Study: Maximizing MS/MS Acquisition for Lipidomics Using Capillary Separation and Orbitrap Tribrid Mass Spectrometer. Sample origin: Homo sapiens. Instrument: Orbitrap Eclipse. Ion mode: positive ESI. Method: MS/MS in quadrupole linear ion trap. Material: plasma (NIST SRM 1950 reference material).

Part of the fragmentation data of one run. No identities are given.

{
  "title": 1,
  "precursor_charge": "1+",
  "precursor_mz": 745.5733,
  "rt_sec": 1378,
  "mz": [73.0070, 81.0961, 109.1491, 146.9190, 148.9630, 167.0180, 184.0520, 222.9560, 225.2530, 238.8830, 239.2220, 258.0960, 284.8671, 286.2560, 286.8040, 299.0791, 300.0410, 332.2190, 342.8551, 355.1161, 355.8720, 356.2380, 359.0610, 360.0110, 370.9800, 429.1230, 430.0290, 471.7501, 540.8200, 556.1440, 556.5471, 581.1310, 621.5490, 622.6611, 623.1321, 728.3641],
  "intensity": [55, 23, 39, 44, 27, 34, 486, 27, 33, 25, 35, 29, 41, 144, 25, 74, 53, 33, 27, 146, 120, 90, 125, 133, 26, 126, 67, 25, 36, 48, 1000, 31, 69, 35, 33, 33]
}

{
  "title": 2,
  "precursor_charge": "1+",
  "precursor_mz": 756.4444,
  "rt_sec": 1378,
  "mz": [86.9820, 97.9051, 98.9750, 184.0330, 476.3890, 494.3670, 502.3800, 520.4250, 573.5131],
  "intensity": [367, 12, 11, 1000, 45, 99, 49, 14, 47]
}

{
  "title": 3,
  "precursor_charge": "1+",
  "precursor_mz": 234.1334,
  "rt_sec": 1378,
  "mz": [44.9460, 54.9720, 57.0830, 68.9880, 70.9441, 83.0980, 88.9970, 93.0100, 95.1180, 95.9560, 97.0430, 99.0261, 100.0690, 101.0910, 111.0400, 111.9651, 112.9921, 120.9450, 129.1050, 130.9750, 136.0480, 143.9380, 147.0480, 148.0960, 152.9990, 155.0431, 173.0771, 177.9600, 188.8141, 189.9571, 199.1611, 205.9750, 206.9970, 216.1111, 216.7770, 217.1171],
  "intensity": [131, 140, 69, 48, 66, 130, 160, 59, 29, 34, 22, 39, 20, 121, 469, 20, 32, 23, 120, 23, 26, 23, 49, 26, 21, 601, 1000, 45, 23, 19, 41, 97, 19, 66, 44, 813]
}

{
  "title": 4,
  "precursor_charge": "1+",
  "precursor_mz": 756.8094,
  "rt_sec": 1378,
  "mz": [85.9630, 183.1810, 183.8660, 476.3630, 494.3690, 502.4180, 520.3900, 573.5640],
  "intensity": [20, 104, 1000, 30, 71, 33, 11, 32]
}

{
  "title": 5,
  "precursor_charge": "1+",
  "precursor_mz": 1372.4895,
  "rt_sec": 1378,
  "mz": [461.9420, 462.5110, 462.8960, 463.2660, 490.8330, 501.7250, 521.0031, 521.8310, 531.7680, 546.8411, 551.1130, 562.7950, 563.7570, 573.6950, 575.0291, 587.7900, 589.0180, 589.8910, 607.8671, 614.9330, 616.9460, 633.7400, 647.9980, 648.8490, 649.5340, 660.1900, 666.9220, 672.5911, 673.9210, 675.3240, 676.0511, 747.2961, 794.9960, 800.0790, 811.0010, 856.0211],
  "intensity": [106, 458, 138, 94, 112, 130, 157, 249, 94, 163, 157, 285, 127, 100, 225, 222, 168, 305, 197, 218, 1000, 162, 164, 812, 96, 116, 115, 174, 148, 127, 973, 158, 124, 206, 105, 94]
}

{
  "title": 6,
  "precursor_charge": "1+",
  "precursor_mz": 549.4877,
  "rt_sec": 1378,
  "mz": [66.9750, 69.0500, 71.0360, 81.0161, 83.0951, 95.0550, 97.0960, 102.1070, 111.0600, 119.0970, 121.1311, 123.0390, 135.1381, 137.0451, 139.1650, 149.0471, 151.0961, 163.0410, 165.0261, 184.0230, 185.0710, 209.0031, 219.1780, 237.1910, 239.2871, 322.9050, 380.9301, 400.9900, 408.2910, 437.1430, 451.3281, 490.1270, 493.2100, 507.2500, 531.2681, 531.7631],
  "intensity": [53, 116, 168, 230, 182, 198, 151, 50, 105, 24, 154, 170, 76, 83, 38, 38, 21, 36, 40, 42, 28, 38, 100, 104, 125, 22, 28, 29, 22, 350, 33, 39, 1000, 27, 32, 43]
}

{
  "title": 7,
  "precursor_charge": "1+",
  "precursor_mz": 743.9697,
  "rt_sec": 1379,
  "mz": [73.0100, 149.0961, 184.0221, 223.0770, 225.2110, 239.0781, 240.2661, 285.0520, 298.9940, 340.8801, 341.2111, 355.0721, 356.6830, 358.9070, 371.1071, 384.9390, 400.7171, 412.7751, 426.9330, 427.8051, 429.1180, 445.0880, 454.7840, 455.2061, 468.9780, 469.6880, 489.9970, 496.8100, 511.8701, 525.9400, 537.8360, 538.8760, 561.7941, 578.5981, 620.8400, 702.1670],
  "intensity": [211, 102, 224, 164, 63, 86, 140, 238, 362, 75, 120, 1000, 112, 957, 246, 98, 145, 499, 72, 297, 627, 78, 202, 103, 120, 321, 73, 480, 579, 157, 111, 848, 72, 100, 877, 83]
}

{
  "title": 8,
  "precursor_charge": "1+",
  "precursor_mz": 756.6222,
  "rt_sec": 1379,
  "mz": [86.0611, 87.0820, 125.0360, 184.0421, 185.0480, 186.0820, 187.0430],
  "intensity": [48, 16, 21, 1000, 376, 275, 37]
}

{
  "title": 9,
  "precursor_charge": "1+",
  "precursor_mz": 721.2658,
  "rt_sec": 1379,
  "mz": [86.0800, 94.9800, 146.9351, 148.9650, 184.1210, 185.0860, 186.0880, 258.1790, 264.0160, 280.2070, 425.9050, 429.1640, 473.6920, 481.0970, 507.3271, 508.0220, 522.2650, 538.2961, 538.7200, 549.4040, 553.1830, 573.3020, 575.4460, 580.5690, 595.4740, 597.1530, 597.5571, 607.3290, 653.3030, 662.1791, 662.6480, 694.0121, 703.4870, 704.2100, 704.7541, 705.1640],
  "intensity": [54, 24, 107, 25, 1000, 100, 46, 136, 33, 16, 13, 27, 13, 15, 16, 22, 14, 26, 17, 22, 41, 16, 45, 13, 24, 46, 132, 16, 28, 14, 23, 14, 14, 506, 47, 15]
}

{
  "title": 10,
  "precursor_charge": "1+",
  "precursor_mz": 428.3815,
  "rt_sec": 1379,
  "mz": [57.0160, 58.0300, 68.9841, 71.0950, 72.1011, 81.0090, 82.0320, 93.0380, 95.0730, 97.0991, 98.0300, 111.0540, 112.0911, 121.1060, 122.1510, 130.9720, 139.1410, 140.0940, 149.0410, 150.0420, 157.0891, 158.1560, 167.0680, 168.0070, 185.1711, 186.1660, 187.1270, 203.1570, 204.1201, 204.7560, 205.1230],
  "intensity": [126, 36, 27, 193, 41, 40, 12, 15, 17, 55, 20, 24, 11, 153, 77, 11, 355, 173, 32, 16, 22, 10, 19, 14, 292, 192, 13, 1000, 646, 12, 16]
}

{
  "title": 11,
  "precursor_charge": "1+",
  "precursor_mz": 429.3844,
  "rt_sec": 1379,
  "mz": [57.0500, 69.1001, 71.0920, 81.0430, 83.1060, 95.1220, 97.0981, 109.1220, 137.1171, 139.1600, 149.1390, 163.1270, 165.0900, 175.0600, 177.0800, 179.0701, 187.1450, 189.1810, 191.1111, 201.1750, 203.1761, 204.0840, 205.0990, 215.1770, 219.1310, 233.1581, 247.2061, 261.1920, 275.2050, 289.2591, 303.2410, 317.2191, 359.1590, 373.2860, 401.3660, 411.3961],
  "intensity": [79, 23, 81, 29, 29, 36, 25, 27, 22, 25, 77, 205, 1000, 61, 100, 25, 35, 22, 114, 40, 45, 27, 169, 34, 108, 57, 36, 26, 28, 40, 41, 28, 41, 34, 57, 34]
}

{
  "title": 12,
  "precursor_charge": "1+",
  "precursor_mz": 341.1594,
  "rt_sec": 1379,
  "mz": [54.9431, 56.9451, 57.9610, 69.0960, 71.0840, 72.9341, 75.0111, 81.0311, 83.0500, 86.9390, 91.0110, 93.0790, 95.0450, 96.9830, 99.0201, 108.9990, 111.0961, 123.1191, 133.1550, 135.0281, 151.0020, 171.0321, 176.9770, 215.0210, 225.0140, 229.2070, 239.0390, 245.1890, 269.1080, 284.0430, 285.1770, 295.3440, 299.0280, 305.3521, 323.1410, 324.9940],
  "intensity": [189, 193, 26, 50, 135, 946, 45, 56, 51, 21, 923, 26, 47, 62, 1000, 41, 20, 46, 30, 32, 20, 21, 29, 28, 27, 20, 30, 22, 29, 20, 63, 22, 21, 37, 39, 340]
}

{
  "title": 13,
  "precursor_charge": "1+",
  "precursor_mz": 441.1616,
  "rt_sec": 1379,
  "mz": [56.9401, 67.0021, 68.9891, 81.0030, 83.0740, 95.0061, 97.1100, 99.0070, 101.9680, 107.0630, 109.0961, 110.1410, 116.9840, 119.0580, 121.0921, 123.0941, 125.0750, 127.0920, 135.1370, 153.0630, 159.0150, 181.0410, 185.0780, 199.0921, 203.0670, 247.3041, 265.1870, 314.9240, 341.3730, 351.9570, 352.3430, 356.8481, 370.9520, 381.3750, 385.1290, 385.4301],
  "intensity": [80, 35, 48, 68, 31, 74, 67, 1000, 31, 51, 135, 38, 26, 33, 62, 37, 29, 38, 66, 53, 137, 129, 30, 68, 31, 25, 42, 27, 57, 203, 73, 29, 28, 174, 52, 44]
}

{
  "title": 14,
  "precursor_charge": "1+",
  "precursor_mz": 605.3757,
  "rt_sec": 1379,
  "mz": [437.1850, 493.3380, 549.3790],
  "intensity": [120, 746, 1000]
}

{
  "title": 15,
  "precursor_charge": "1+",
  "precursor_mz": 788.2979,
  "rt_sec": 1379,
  "mz": [68.9880, 70.0631, 71.0710, 81.1080, 83.0690, 85.1150, 86.0040, 91.0040, 93.0070, 95.0950, 97.0551, 109.1490, 113.9510, 119.1520, 121.0000, 123.1220, 124.9360, 147.0790, 148.9681, 184.0141, 185.0630, 266.2231, 267.3070, 267.9700, 292.2050, 310.3200, 313.2240, 530.2580, 574.1180, 605.4660, 647.2031, 647.5881, 648.1020, 726.3500, 729.7991, 770.3110],
  "intensity": [16, 47, 21, 79, 24, 18, 47, 18, 27, 127, 31, 73, 17, 16, 21, 65, 25, 27, 17, 911, 54, 107, 1000, 19, 37, 448, 17, 18, 206, 25, 49, 571, 32, 25, 22, 170]
}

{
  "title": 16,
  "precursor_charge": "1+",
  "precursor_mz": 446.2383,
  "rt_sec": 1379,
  "mz": [57.0320, 68.9581, 71.0311, 73.0611, 74.0701, 81.0631, 83.0020, 91.0810, 95.0170, 96.9490, 99.0851, 102.0900, 111.0971, 121.0990, 139.0831, 140.1300, 149.0380, 150.0561, 163.0890, 165.1330, 166.0900, 167.0341, 168.0690, 184.9550, 186.1350, 192.9971, 202.0390, 203.1720, 204.1090, 205.0910, 308.3051, 341.8490, 343.9470, 359.1130, 360.0730, 428.4170],
  "intensity": [173, 118, 109, 220, 72, 122, 109, 218, 61, 121, 1000, 76, 89, 63, 219, 132, 211, 93, 71, 139, 65, 172, 56, 78, 91, 80, 87, 297, 214, 175, 84, 100, 80, 290, 789, 327]
}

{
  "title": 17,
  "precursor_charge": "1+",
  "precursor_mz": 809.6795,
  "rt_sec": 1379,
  "mz": [86.1151, 104.1001, 125.0281, 184.1640, 185.0500, 186.0211, 187.0141],
  "intensity": [58, 13, 21, 1000, 271, 186, 43]
}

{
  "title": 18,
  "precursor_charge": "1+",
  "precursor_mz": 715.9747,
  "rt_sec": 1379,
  "mz": [184.0850, 356.8550, 372.8081, 383.8460, 384.7360, 398.8020, 400.0440, 400.6610, 400.9971, 425.8600, 426.7600, 441.8430, 456.5070, 468.8401, 472.9110, 479.6820, 483.8940, 494.9720, 495.7910, 496.7370, 510.7000, 511.0270, 514.8441, 521.9810, 522.8020, 526.9230, 536.7130, 542.9560, 563.9310, 564.9891, 578.9041, 579.2141, 579.6060, 591.9780, 606.0180, 606.4710],
  "intensity": [73, 320, 80, 88, 895, 119, 75, 195, 154, 102, 1000, 246, 68, 690, 93, 88, 484, 62, 154, 64, 77, 941, 361, 91, 89, 81, 116, 385, 162, 143, 426, 256, 74, 200, 489, 68]
}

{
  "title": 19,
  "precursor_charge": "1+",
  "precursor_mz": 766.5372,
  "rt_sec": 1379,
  "mz": [68.9440, 83.0320, 105.0200, 121.1260, 124.9730, 129.0090, 146.9161, 160.9451, 173.1030, 184.1001, 185.0400, 275.0750, 311.3730, 361.1870, 368.3280, 384.6700, 395.2600, 584.4020, 626.4610, 643.3980, 643.7540, 719.3780, 749.8901],
  "intensity": [14, 22, 16, 16, 29, 12, 28, 13, 10, 1000, 111, 12, 14, 11, 18, 11, 11, 17, 13, 52, 22, 12, 20]
}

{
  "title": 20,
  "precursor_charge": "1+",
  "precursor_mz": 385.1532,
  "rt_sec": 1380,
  "mz": [71.0200, 73.0160, 80.9791, 85.0410, 91.0500, 93.0300, 95.1300, 98.8911, 148.9070, 150.0421, 151.0220, 167.0590, 167.9341, 169.0390, 175.1351, 221.0410, 222.1320, 223.1331, 225.0260, 226.0470, 227.0580, 227.8401, 229.0481, 230.9670, 239.0940, 240.0070, 240.9980, 275.1870, 283.1430, 296.9660, 298.0560, 299.0520, 301.0770, 315.0030, 331.0800, 358.6500],
  "intensity": [77, 118, 42, 86, 324, 110, 52, 52, 267, 56, 142, 344, 55, 192, 47, 225, 155, 413, 730, 340, 1000, 84, 80, 48, 251, 175, 476, 72, 111, 194, 95, 286, 317, 87, 520, 133]
}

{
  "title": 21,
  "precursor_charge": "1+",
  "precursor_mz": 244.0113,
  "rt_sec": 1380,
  "mz": [54.9880, 55.9720, 56.8941, 69.0811, 73.0701, 81.0370, 82.9690, 84.0471, 86.0741, 95.0760, 97.0781, 98.9520, 107.1300, 109.0740, 110.9611, 115.0520, 119.0181, 121.0740, 123.0830, 125.1370, 133.0900, 135.1451, 136.0951, 145.0130, 146.9901, 148.9960, 160.9750, 163.0250, 175.1880, 189.0520, 199.2511, 202.0250, 203.1120, 217.1190, 221.9901, 226.9680],
  "intensity": [762, 271, 490, 363, 183, 231, 643, 354, 157, 444, 254, 606, 452, 210, 309, 152, 475, 273, 292, 162, 480, 318, 171, 608, 151, 191, 1000, 673, 254, 365, 164, 165, 383, 379, 149, 410]
}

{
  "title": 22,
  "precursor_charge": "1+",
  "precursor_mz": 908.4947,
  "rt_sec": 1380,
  "mz": [81.0880, 86.0890, 104.1010, 167.1670, 170.8221, 184.0271, 203.1071, 223.0560, 241.9130, 242.2840, 258.9471, 259.9910, 282.8920, 283.2610, 284.0930, 285.7520, 286.0780, 300.8231, 336.0890, 337.2991, 339.2510, 357.0560, 360.1620, 365.1060, 417.9200, 443.3380, 502.3880, 503.1831, 526.2940, 575.4971, 615.5920, 626.6060, 646.5900, 648.1060, 648.5100, 648.9380],
  "intensity": [100, 618, 79, 91, 63, 204, 118, 79, 361, 95, 70, 354, 588, 333, 117, 103, 541, 62, 102, 71, 79, 61, 65, 63, 60, 59, 507, 185, 1000, 119, 66, 71, 81, 59, 300, 135]
}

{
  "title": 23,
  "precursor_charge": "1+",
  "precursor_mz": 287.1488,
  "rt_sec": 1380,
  "mz": [54.9500, 56.9790, 64.9370, 71.0350, 80.9990, 83.1050, 85.0590, 96.9561, 99.0780, 111.0530, 113.0280, 118.9750, 121.1190, 123.1051, 124.9720, 135.1051, 137.0650, 138.9971, 143.0711, 147.0870, 149.0950, 158.8841, 160.9350, 163.0531, 174.9471, 187.0350, 189.1431, 199.1071, 203.0300, 213.1300, 227.1591, 229.1611, 230.9550, 245.1911, 269.1060, 270.8430],
  "intensity": [312, 473, 184, 139, 290, 187, 168, 256, 1000, 603, 143, 147, 255, 263, 119, 169, 186, 181, 144, 211, 267, 148, 366, 280, 196, 184, 166, 145, 241, 199, 197, 175, 135, 126, 635, 198]
}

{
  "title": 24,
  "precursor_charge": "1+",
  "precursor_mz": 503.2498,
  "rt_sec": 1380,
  "mz": [87.0300, 88.0940, 167.0100, 255.0190, 256.9901, 268.9781, 271.0180, 299.0100, 322.9920, 337.0861, 339.0310, 353.0610, 403.2440, 419.1690, 421.1721, 437.1520, 444.2170, 447.3920, 485.3610, 487.1261],
  "intensity": [12, 12, 13, 164, 13, 97, 75, 34, 12, 729, 184, 150, 20, 1000, 495, 49, 21, 44, 35, 12]
}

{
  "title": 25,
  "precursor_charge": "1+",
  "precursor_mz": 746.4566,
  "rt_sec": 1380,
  "mz": [69.0711, 73.0211, 85.9240, 88.0161, 88.9330, 142.0560, 184.0400, 223.1111, 284.9901, 287.0330, 299.0200, 300.9040, 343.0551, 354.9020, 355.2161, 356.0651, 356.9481, 359.0721, 360.1381, 361.0391, 371.3560, 371.9171, 404.3880, 428.8640, 430.8530, 431.3071, 493.2501, 508.0280, 549.3470, 557.5220, 557.8380, 605.4380, 609.2250, 622.3130, 665.7460, 728.5311],
  "intensity": [54, 136, 49, 63, 81, 107, 1000, 74, 147, 77, 111, 46, 54, 189, 90, 120, 203, 209, 128, 224, 46, 65, 60, 59, 66, 86, 161, 121, 463, 337, 53, 357, 45, 47, 50, 49]
}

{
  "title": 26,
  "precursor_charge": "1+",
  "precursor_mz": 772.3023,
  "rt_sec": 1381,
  "mz": [68.9990, 71.0090, 73.9390, 83.0490, 85.0660, 85.9930, 111.1321, 126.1180, 140.0890, 148.9780, 154.1651, 167.0720, 184.1120, 184.9671, 198.8791, 221.1060, 224.1551, 224.9600, 227.1291, 239.0240, 268.2801, 294.1670, 295.0720, 299.0770, 313.2380, 369.0070, 490.0570, 533.9650, 534.7520, 646.2730, 648.2700, 648.6810, 649.1520, 713.4401, 728.3250, 739.1410],
  "intensity": [93, 24, 56, 179, 37, 29, 96, 39, 31, 101, 29, 39, 1000, 26, 27, 165, 26, 182, 50, 198, 238, 142, 124, 129, 28, 86, 593, 230, 33, 42, 34, 732, 117, 32, 83, 35]
}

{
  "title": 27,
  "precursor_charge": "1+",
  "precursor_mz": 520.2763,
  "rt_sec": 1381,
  "mz": [59.9540, 86.1201, 104.0831, 124.9760, 159.0520, 184.0851, 258.2100, 264.2071, 337.1461, 383.3050, 419.1350, 421.2231, 443.2560, 502.3710, 503.2720],
  "intensity": [17, 54, 663, 11, 12, 1000, 22, 14, 61, 14, 115, 47, 12, 138, 250]
}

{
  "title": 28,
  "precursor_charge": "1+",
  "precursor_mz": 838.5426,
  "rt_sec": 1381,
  "mz": [81.1110, 83.0430, 86.0870, 95.0230, 99.0940, 104.0461, 107.1000, 111.0911, 123.0810, 173.1170, 184.1080, 240.2591, 263.3310, 264.1471, 313.3430, 314.1190, 321.1940, 336.0851, 339.3910, 340.3270, 477.5250, 496.3360, 570.4100, 575.6210, 576.4980, 577.5970, 578.1270, 578.5320, 579.0590, 666.5670, 719.5010, 778.5730, 779.5730, 779.9920, 780.7270, 820.5210],
  "intensity": [100, 61, 140, 105, 51, 70, 42, 38, 71, 55, 1000, 40, 53, 43, 309, 147, 40, 39, 83, 77, 41, 44, 59, 69, 335, 427, 49, 679, 123, 39, 61, 67, 63, 43, 45, 56]
}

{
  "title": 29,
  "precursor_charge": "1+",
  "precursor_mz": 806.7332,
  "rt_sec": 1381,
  "mz": [87.0260, 95.1020, 99.0310, 183.8860, 337.3231, 502.3790, 520.4150, 526.3870, 544.3651, 623.5230],
  "intensity": [318, 17, 32, 1000, 21, 50, 102, 54, 13, 26]
}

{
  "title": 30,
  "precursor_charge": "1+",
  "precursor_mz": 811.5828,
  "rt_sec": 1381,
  "mz": [86.0940, 87.0490, 125.0441, 184.0870, 185.0421, 186.0900, 187.0640],
  "intensity": [54, 17, 20, 1000, 299, 169, 31]
}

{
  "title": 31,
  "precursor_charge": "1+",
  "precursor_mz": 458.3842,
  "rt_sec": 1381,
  "mz": [57.0660, 69.0180, 71.0950, 83.0580, 84.9520, 88.0430, 89.0001, 109.1260, 119.1161, 121.1050, 122.1651, 127.1320, 132.9351, 139.0840, 152.9070, 161.1390, 165.0510, 181.1340, 185.1080, 189.0821, 199.0860, 203.0641, 265.1300, 308.3080, 315.0580, 326.2610, 346.1500, 347.0710, 395.2770, 401.3130, 401.9730, 402.3521, 402.7960, 405.2860, 413.3700, 441.3900],
  "intensity": [49, 33, 82, 59, 50, 83, 41, 166, 52, 88, 42, 1000, 60, 88, 181, 35, 46, 325, 54, 33, 217, 386, 36, 519, 80, 58, 56, 51, 37, 66, 178, 239, 39, 49, 32, 79]
}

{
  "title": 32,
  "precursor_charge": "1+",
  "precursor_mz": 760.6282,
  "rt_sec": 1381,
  "mz": [125.0370, 184.1131, 184.9861, 185.9790, 758.6630],
  "intensity": [17, 1000, 265, 109, 38]
}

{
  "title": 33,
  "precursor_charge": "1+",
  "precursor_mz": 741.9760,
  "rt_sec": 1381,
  "mz": [86.1170, 87.0981, 111.9450, 149.1140, 184.0090, 185.1070, 186.1220, 187.0231, 201.1870, 224.9010, 229.1521, 262.0560, 286.2380, 308.9590, 313.2250, 369.9060, 401.1270, 402.0520, 408.7660, 410.8950, 413.7310, 452.8200, 494.7891, 509.9021, 523.8410, 536.9530, 539.5340, 540.6041, 541.1910, 552.6201, 577.1190, 588.8931, 618.8580, 673.5410, 699.8881, 723.7600],
  "intensity": [34, 22, 11, 18, 1000, 446, 296, 18, 16, 10, 11, 13, 67, 11, 18, 13, 22, 23, 16, 29, 24, 13, 83, 33, 18, 33, 41, 20, 20, 11, 12, 12, 40, 14, 11, 27]
}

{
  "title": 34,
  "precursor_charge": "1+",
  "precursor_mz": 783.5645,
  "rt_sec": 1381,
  "mz": [86.0611, 87.0601, 125.0551, 184.0081, 185.0491, 185.9931, 187.0450],
  "intensity": [48, 16, 16, 1000, 329, 230, 30]
}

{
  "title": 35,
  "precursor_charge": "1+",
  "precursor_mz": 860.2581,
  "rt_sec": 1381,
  "mz": [73.8970, 81.0150, 83.0330, 86.0990, 95.0540, 97.0360, 98.0720, 109.1340, 111.0420, 123.0970, 124.0840, 137.0410, 138.0790, 150.9400, 152.0701, 153.8460, 166.0660, 184.0450, 185.0440, 211.2551, 238.2590, 239.2200, 247.1380, 262.1250, 264.2161, 282.2500, 284.9610, 502.4420, 518.5610, 518.9510, 562.5240, 576.4640, 590.0330, 600.4450, 602.1950, 633.8691],
  "intensity": [53, 202, 160, 68, 246, 161, 83, 217, 72, 93, 83, 67, 54, 69, 131, 43, 92, 398, 44, 47, 75, 146, 48, 57, 1000, 453, 47, 63, 55, 55, 44, 60, 381, 123, 45, 69]
}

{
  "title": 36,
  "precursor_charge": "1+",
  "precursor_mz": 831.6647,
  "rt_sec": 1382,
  "mz": [70.9940, 86.0630, 87.1241, 125.0241, 146.9461, 184.1010, 185.0401, 626.5580, 646.4901, 647.5931, 648.6320, 771.5291, 772.6690],
  "intensity": [12, 114, 14, 30, 48, 1000, 137, 10, 54, 78, 570, 18, 664]
}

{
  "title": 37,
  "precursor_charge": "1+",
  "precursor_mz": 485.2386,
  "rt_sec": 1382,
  "mz": [101.9160, 123.1531, 184.1960, 202.1771, 254.9830, 256.9431, 268.9950, 271.0130, 273.0730, 285.1171, 321.1030, 337.1160, 339.0561, 353.0810, 358.7621, 373.0360, 419.2461, 421.1451, 421.7641, 429.2420, 437.0180, 437.3990, 467.3560],
  "intensity": [15, 14, 17, 24, 433, 33, 305, 226, 13, 10, 14, 1000, 205, 227, 12, 13, 581, 348, 10, 79, 34, 16, 12]
}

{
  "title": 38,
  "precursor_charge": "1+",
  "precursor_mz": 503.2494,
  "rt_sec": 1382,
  "mz": [86.0431, 159.0600, 166.9801, 254.9750, 256.0000, 257.8551, 268.9601, 269.8820, 270.8220, 271.1971, 271.9490, 289.9101, 299.9950, 323.2590, 326.1130, 337.1050, 337.6850, 338.1000, 338.9290, 340.1130, 353.1121, 354.1870, 359.8510, 404.1710, 416.0070, 419.0040, 419.3380, 420.0820, 421.1430, 422.1931, 437.2751, 438.0781, 445.3080, 448.3430, 486.2380, 488.2510],
  "intensity": [15, 10, 12, 63, 112, 14, 71, 66, 27, 27, 75, 11, 17, 10, 14, 265, 34, 610, 39, 121, 43, 144, 10, 15, 18, 117, 50, 1000, 91, 557, 19, 69, 13, 31, 41, 21]
}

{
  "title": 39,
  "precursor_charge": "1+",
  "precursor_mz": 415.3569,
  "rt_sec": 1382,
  "mz": [57.0331, 66.9941, 71.0050, 83.0790, 85.0140, 91.0370, 100.9631, 106.9690, 111.0270, 113.0640, 115.1131, 119.0551, 120.1271, 123.0860, 129.0341, 132.9840, 133.9211, 135.0760, 136.0510, 146.9991, 151.0591, 152.1600, 162.9681, 175.0230, 177.0560, 178.0690, 191.1070, 192.0520, 201.9530, 205.1770, 206.0721, 216.0350, 219.0870, 219.9541, 346.0880, 360.2430],
  "intensity": [36, 12, 32, 36, 37, 28, 16, 12, 41, 20, 16, 1000, 696, 36, 28, 12, 15, 27, 17, 14, 250, 95, 18, 13, 106, 43, 83, 48, 20, 38, 39, 52, 18, 17, 46, 42]
}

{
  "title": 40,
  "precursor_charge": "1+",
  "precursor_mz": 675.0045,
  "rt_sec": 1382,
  "mz": [184.0990, 185.0001, 214.2670, 328.8830, 355.7190, 370.7270, 382.6991, 383.6950, 384.0511, 397.8130, 398.4831, 398.8510, 399.8030, 400.2421, 420.1190, 425.9020, 427.0441, 440.8000, 467.0900, 467.4400, 468.0300, 482.8750, 483.3340, 509.9650, 510.6130, 523.8720, 524.8520, 525.8330, 551.6230, 551.9910, 552.4130, 574.6730, 574.9930, 584.0580, 616.7711, 617.0940],
  "intensity": [440, 48, 55, 48, 323, 65, 158, 494, 363, 120, 94, 203, 47, 82, 44, 655, 51, 232, 45, 51, 724, 305, 68, 615, 45, 66, 598, 48, 44, 1000, 126, 48, 76, 143, 51, 54]
}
